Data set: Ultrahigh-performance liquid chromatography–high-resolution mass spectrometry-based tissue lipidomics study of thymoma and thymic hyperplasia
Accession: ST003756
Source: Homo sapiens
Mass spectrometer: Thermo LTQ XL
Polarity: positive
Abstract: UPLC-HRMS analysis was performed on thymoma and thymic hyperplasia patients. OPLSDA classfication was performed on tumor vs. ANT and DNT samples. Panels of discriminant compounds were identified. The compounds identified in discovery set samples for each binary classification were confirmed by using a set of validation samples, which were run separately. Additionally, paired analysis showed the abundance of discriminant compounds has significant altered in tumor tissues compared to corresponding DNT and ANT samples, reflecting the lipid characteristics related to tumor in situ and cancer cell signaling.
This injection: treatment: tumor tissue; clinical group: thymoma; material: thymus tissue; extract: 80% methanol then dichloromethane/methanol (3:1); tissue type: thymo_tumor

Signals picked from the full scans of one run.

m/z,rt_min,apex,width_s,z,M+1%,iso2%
118.086,0.08,8.0e4,10,-,-,-
177.033,0.16,1.2e5,7,-,-,-
111.091,0.22,5.7e4,13,-,-,-
177.033,0.24,1.2e5,16,-,-,-
174.160,0.24,7.5e4,7,-,-,-
174.160,0.30,7.7e4,5,-,-,-
113.107,0.32,8.7e4,19,-,-,-
123.055,0.32,3.9e4,10,-,-,-
111.091,0.40,5.5e4,7,-,-,-
384.346,0.45,7.3e4,5,1,14,-
121.122,0.45,7.1e4,15,-,-,-
248.148,0.48,4.3e4,6,-,-,-
190.911,0.50,1.0e5,3,-,-,-
150.112,0.50,1.8e4,5,-,-,-
218.138,0.51,7.9e4,8,-,-,-
321.198,0.51,4.4e4,4,-,-,-
144.101,0.51,3.3e4,9,-,-,-
229.154,0.51,2.6e4,6,-,-,-
388.252,0.51,2.2e4,6,-,-,-
118.084,0.51,1.8e4,8,-,-,-
248.151,0.51,1.6e4,6,-,-,-
116.072,0.51,1.6e4,6,-,-,-
317.240,0.53,6.7e4,4,-,-,-
409.181,0.53,5.7e4,6,-,-,-
273.493,0.53,3.7e4,8,-,-,-
294.938,0.53,3.5e4,4,-,-,-
160.133,0.53,3.5e4,5,-,-,-
358.205,0.53,3.4e4,5,-,-,-
217.104,0.53,2.8e4,4,-,-,-
241.154,0.53,2.2e4,7,-,-,-
349.181,0.53,2.2e4,4,-,-,-
191.039,0.53,1.9e4,5,-,-,-
344.226,0.53,1.8e4,5,-,-,-
305.959,0.53,1.8e4,4,-,-,-
128.017,0.53,1.4e4,5,-,-,-
103.799,0.53,1.2e4,6,-,-,-
199.990,0.54,1.1e5,6,-,-,-
365.155,0.54,1.1e5,4,-,-,-
261.131,0.54,1.1e5,4,-,-,-
446.885,0.54,9.4e4,4,-,-,-
232.154,0.54,9.2e4,6,-,-,-
358.199,0.54,8.9e4,8,1,18,-
201.933,0.54,7.8e4,6,-,-,-
305.156,0.54,7.8e4,4,-,-,-
321.933,0.54,6.9e4,4,-,-,-
384.843,0.54,6.2e4,4,-,-,-
268.180,0.54,5.1e4,4,-,-,-
337.907,0.54,4.8e4,5,-,-,-
453.206,0.54,4.1e4,6,-,-,-
473.880,0.54,3.9e4,4,-,-,-
400.817,0.54,3.7e4,4,-,-,-
368.870,0.54,3.6e4,4,-,-,-
207.013,0.54,3.6e4,6,-,-,-
198.675,0.54,3.5e4,7,-,-,-
202.179,0.54,3.3e4,7,-,-,-
378.898,0.54,3.2e4,5,-,-,-
614.806,0.54,3.2e4,4,-,-,-
446.892,0.54,3.1e4,4,-,-,-
306.263,0.54,3.1e4,4,-,-,-
242.924,0.54,2.9e4,6,-,-,-
794.693,0.54,2.7e4,4,-,-,-
598.831,0.54,2.6e4,4,-,-,-
429.219,0.54,2.5e4,5,-,-,-
248.869,0.54,2.4e4,6,-,-,-
136.047,0.54,2.4e4,6,-,-,-
430.910,0.54,2.4e4,4,-,-,-
480.830,0.54,2.3e4,4,-,-,-
275.145,0.54,2.1e4,4,-,-,-
489.853,0.54,2.0e4,4,-,-,-
384.849,0.54,1.9e4,5,-,-,-
386.841,0.54,1.8e4,4,-,-,-
464.856,0.54,1.8e4,4,-,-,-
207.998,0.54,1.7e4,8,-,-,-
630.779,0.54,1.6e4,4,-,-,-
222.988,0.54,1.6e4,5,-,-,-
232.896,0.54,1.6e4,4,-,-,-
197.100,0.54,1.4e4,15,-,-,-
256.175,0.54,1.2e4,7,-,-,-
478.832,0.56,9.8e4,4,-,-,-
152.021,0.56,5.5e4,4,-,-,-
439.188,0.56,3.2e4,4,-,-,-
394.871,0.56,3.1e4,4,-,-,-
127.122,0.56,3.0e4,6,-,-,-
497.232,0.56,2.8e4,5,-,-,-
265.111,0.56,2.8e4,7,-,-,-
154.071,0.56,2.8e4,5,-,-,-
541.210,0.56,2.7e4,4,-,-,-
328.883,0.56,2.5e4,4,-,-,-
402.815,0.56,2.5e4,4,-,-,-
196.983,0.56,2.4e4,5,-,-,-
233.077,0.56,2.2e4,6,-,-,-
358.961,0.56,2.1e4,4,-,-,-
300.201,0.56,2.1e4,5,-,-,-
169.058,0.56,2.0e4,6,-,-,-
235.180,0.56,1.9e4,6,-,-,-
394.877,0.56,1.8e4,4,-,-,-
162.076,0.56,1.8e4,7,-,-,-
353.881,0.56,1.8e4,6,-,-,-
618.079,0.56,1.7e4,11,-,-,-
204.112,0.56,1.6e4,5,-,-,-
